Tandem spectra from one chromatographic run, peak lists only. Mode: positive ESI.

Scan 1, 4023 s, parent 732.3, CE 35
282.4/3;284.9/5;300.3/6;318.3/100;396.9/11

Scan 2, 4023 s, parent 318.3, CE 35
267.2/4;282.3/9;283.5/6;284.3/41;300.3/9;301.5/15;302.3/100

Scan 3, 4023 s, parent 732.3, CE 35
270.1/2;282.5/2;285.0/4;300.3/6;301.3/2;318.3/100;319.3/44;396.8/10;397.9/4

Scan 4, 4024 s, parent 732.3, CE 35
282.3/4;283.4/3;285.0/4;286.4/2;300.1/5;318.3/100;319.3/30;320.4/6;396.7/2;397.8/3;398.6/11;399.4/3;697.7/3

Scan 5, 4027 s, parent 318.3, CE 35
267.2/3;282.3/7;283.6/5;284.3/37;300.3/9;301.4/9;302.3/100

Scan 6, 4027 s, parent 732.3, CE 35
282.2/7;283.3/3;300.2/5;318.3/100;319.4/35;320.3/6;396.8/7;397.7/7;398.9/12;643.3/2;715.5/6

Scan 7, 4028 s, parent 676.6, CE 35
242.1/5;277.9/2;295.9/4;300.3/3;318.3/100;352.3/2;408.6/4;484.3/2;497.1/3;505.7/5;509.0/3;514.4/4;546.1/3;578.3/3;604.4/6;616.7/2;630.3/7;639.7/2;658.2/12

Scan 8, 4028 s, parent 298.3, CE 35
252.0/2;263.2/3;280.3/100;289.3/2

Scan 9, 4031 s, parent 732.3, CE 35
282.3/5;285.0/4;287.0/6;300.3/6;318.3/100;319.3/20;320.3/5;396.9/7;398.0/6;398.8/17;715.8/4

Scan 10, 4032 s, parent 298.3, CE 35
263.2/2;280.2/100

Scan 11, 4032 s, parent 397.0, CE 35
113.0/3;128.9/4;131.0/3;144.9/3;176.9/6;194.9/13;285.0/100;303.3/3;307.0/26;309.4/2;378.3/12;379.3/21

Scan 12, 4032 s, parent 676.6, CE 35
215.3/8;270.4/5;282.2/3;284.1/7;300.2/6;312.9/8;318.3/100;333.5/3;352.6/18;353.3/5;417.1/8;441.0/4;496.3/4;500.6/4;514.4/8;519.4/9;546.8/8;564.1/3;569.6/14;585.8/16;616.5/4;618.2/13;635.1/31;638.0/11;640.2/3;656.5/6;657.7/48;658.5/9

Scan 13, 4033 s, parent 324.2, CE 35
212.0/3;268.1/100

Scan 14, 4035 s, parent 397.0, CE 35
113.1/4;131.0/3;145.0/3;176.9/7;194.9/11;285.0/100;306.9/19;378.2/9;379.3/23

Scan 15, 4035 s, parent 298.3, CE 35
263.2/3;280.3/100

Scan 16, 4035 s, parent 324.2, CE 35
212.1/3;268.1/100

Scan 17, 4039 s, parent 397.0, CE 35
113.0/3;128.9/2;130.9/4;144.8/3;176.8/4;194.9/12;284.9/100;307.0/18;378.4/8;379.3/19

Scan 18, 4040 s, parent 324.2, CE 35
212.1/3;268.1/100;306.0/2

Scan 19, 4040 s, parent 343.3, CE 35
306.4/15;307.3/15;324.4/23;325.2/100

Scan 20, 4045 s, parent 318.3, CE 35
266.2/3;282.4/3;283.3/43;301.2/100

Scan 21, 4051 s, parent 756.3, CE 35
342.3/100;396.8/6;467.1/2;497.3/2;594.0/2;712.2/5;716.9/8;738.1/5

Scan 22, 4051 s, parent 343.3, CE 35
108.8/3;121.0/4;131.0/2;135.1/4;145.1/2;149.1/3;159.0/2;233.3/2;247.3/5;259.2/3;271.2/4;272.2/2;277.4/2;288.3/4;289.4/7;294.4/2;306.3/67;307.3/35;324.3/100;325.3/85

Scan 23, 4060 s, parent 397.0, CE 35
113.0/3;115.0/4;128.9/3;130.9/2;144.9/3;176.9/4;187.1/2;195.0/14;209.0/2;267.1/2;269.1/2;271.2/2;284.9/100;307.0/12;338.9/3;355.7/3;361.3/3;378.3/22;379.2/60

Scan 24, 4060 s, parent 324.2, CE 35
212.0/3;268.1/100

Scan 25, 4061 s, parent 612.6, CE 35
242.7/26;256.5/13;266.2/17;283.1/9;300.1/12;314.6/19;339.2/9;382.3/10;403.1/12;414.9/19;451.0/10;452.9/9;460.5/17;514.5/22;530.3/24;535.5/30;537.1/24;540.0/20;551.6/10;552.3/15;554.4/10;558.7/30;568.4/16;571.3/15;576.2/90;580.8/40;594.2/100;595.2/63

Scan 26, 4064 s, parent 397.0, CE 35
113.0/5;114.9/2;123.0/2;128.9/7;144.9/7;176.9/5;194.9/18;209.3/2;253.2/3;267.2/2;276.3/2;283.2/3;284.9/100;307.0/22;323.1/2;339.2/6;351.3/3;356.0/3;360.9/2;378.2/26;379.2/71;380.2/2;388.5/3

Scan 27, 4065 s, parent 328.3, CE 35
247.1/3;276.2/3;277.2/3;294.3/61;312.2/100;313.1/3

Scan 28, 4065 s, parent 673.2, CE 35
191.3/19;237.1/32;254.8/14;283.2/27;326.2/29;337.1/30;341.4/19;389.2/18;401.3/38;411.2/17;423.4/31;437.1/18;442.3/26;483.4/28;491.1/16;504.5/29;511.2/31;534.5/15;555.3/40;570.7/32;572.4/15;585.5/31;593.0/23;615.7/43;629.7/24;637.6/26;654.5/57;655.5/100

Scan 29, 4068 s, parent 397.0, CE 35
112.9/8;128.7/4;130.9/3;133.0/2;145.0/4;176.9/5;194.8/16;203.0/4;219.0/2;227.2/2;253.2/3;259.2/2;267.1/3;284.9/100;297.2/3;298.3/4;306.4/3;307.0/22;320.1/2;323.4/2;339.6/3;378.3/22;379.4/71;397.1/2

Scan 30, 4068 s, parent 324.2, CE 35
212.1/3;268.1/100

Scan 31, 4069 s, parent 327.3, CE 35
218.1/2;250.2/2;275.3/7;280.2/5;282.2/4;292.3/13;310.2/100

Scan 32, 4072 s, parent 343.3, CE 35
306.5/2;307.2/4;325.2/100

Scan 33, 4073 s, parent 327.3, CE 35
250.0/3;251.0/3;274.3/2;275.2/8;280.3/3;282.2/4;292.2/12;310.2/100

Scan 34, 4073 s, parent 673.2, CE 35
271.1/19;273.4/8;282.6/23;308.8/10;342.2/21;357.0/9;359.1/9;395.5/43;448.8/10;487.1/12;497.2/9;516.6/19;521.2/42;522.2/25;527.5/12;537.6/18;547.8/11;565.3/39;585.5/28;587.1/25;624.5/8;636.4/16;641.2/100;645.4/26;652.9/36;654.2/37;655.0/54;655.8/28

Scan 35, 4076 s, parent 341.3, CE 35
307.3/4;325.2/100

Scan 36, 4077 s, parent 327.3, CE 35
214.0/2;249.4/3;250.8/2;275.3/7;282.4/2;292.2/16;293.2/2;310.2/100;311.2/2

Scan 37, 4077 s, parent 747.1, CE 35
319.4/41;324.6/26;336.8/20;393.0/16;401.3/24;431.0/50;442.7/17;452.2/25;461.2/24;466.2/37;558.2/45;560.4/29;603.3/31;604.8/33;615.3/29;619.4/21;626.0/53;652.2/37;667.5/19;678.1/83;682.4/16;687.8/57;700.6/16;705.8/100;715.1/31;716.5/32;728.4/55;729.2/57

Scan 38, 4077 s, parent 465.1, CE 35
303.2/100;446.4/3;447.3/2

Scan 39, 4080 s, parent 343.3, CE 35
307.2/5;325.2/100

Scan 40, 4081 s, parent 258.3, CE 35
198.0/3;230.0/2;240.2/100;241.0/2

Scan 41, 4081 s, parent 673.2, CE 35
227.9/14;258.3/73;259.5/10;282.1/11;309.5/28;316.8/12;368.9/8;373.4/17;391.3/14;407.1/30;435.4/14;459.4/11;463.1/21;494.3/22;535.7/10;575.0/25;582.3/54;583.3/37;609.1/12;624.5/42;625.6/12;627.4/13;629.1/50;636.9/22;642.2/11;643.8/72;654.5/89;655.3/100

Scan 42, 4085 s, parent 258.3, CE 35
197.9/4;240.2/100

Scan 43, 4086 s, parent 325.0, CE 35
129.0/2;160.9/3;212.1/3;268.1/100;269.1/18;307.2/4

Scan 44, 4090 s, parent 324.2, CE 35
212.0/3;268.1/100

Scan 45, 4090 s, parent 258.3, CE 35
198.1/4;240.2/100

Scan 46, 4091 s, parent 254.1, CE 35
145.9/3;162.0/4;176.0/10;188.1/5;194.1/3;206.1/56;208.1/7;209.9/4;218.0/17;226.1/4;236.0/100

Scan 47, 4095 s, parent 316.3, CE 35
263.3/15;280.2/39;298.1/100;302.1/2

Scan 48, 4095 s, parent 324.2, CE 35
212.1/4;268.1/100;306.1/3

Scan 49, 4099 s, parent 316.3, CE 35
263.3/17;280.2/44;298.1/100

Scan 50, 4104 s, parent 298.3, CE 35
263.1/35;280.2/100

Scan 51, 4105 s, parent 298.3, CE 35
264.5/3;265.3/2;282.2/100

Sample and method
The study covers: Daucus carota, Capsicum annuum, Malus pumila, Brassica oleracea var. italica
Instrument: LTQ-FT (Thermo Fisher Scientific)
Sample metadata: tissue: peeled bulb; organism: Allium cepa; isolate: KDRI2022_SE62_KP012
Dataset: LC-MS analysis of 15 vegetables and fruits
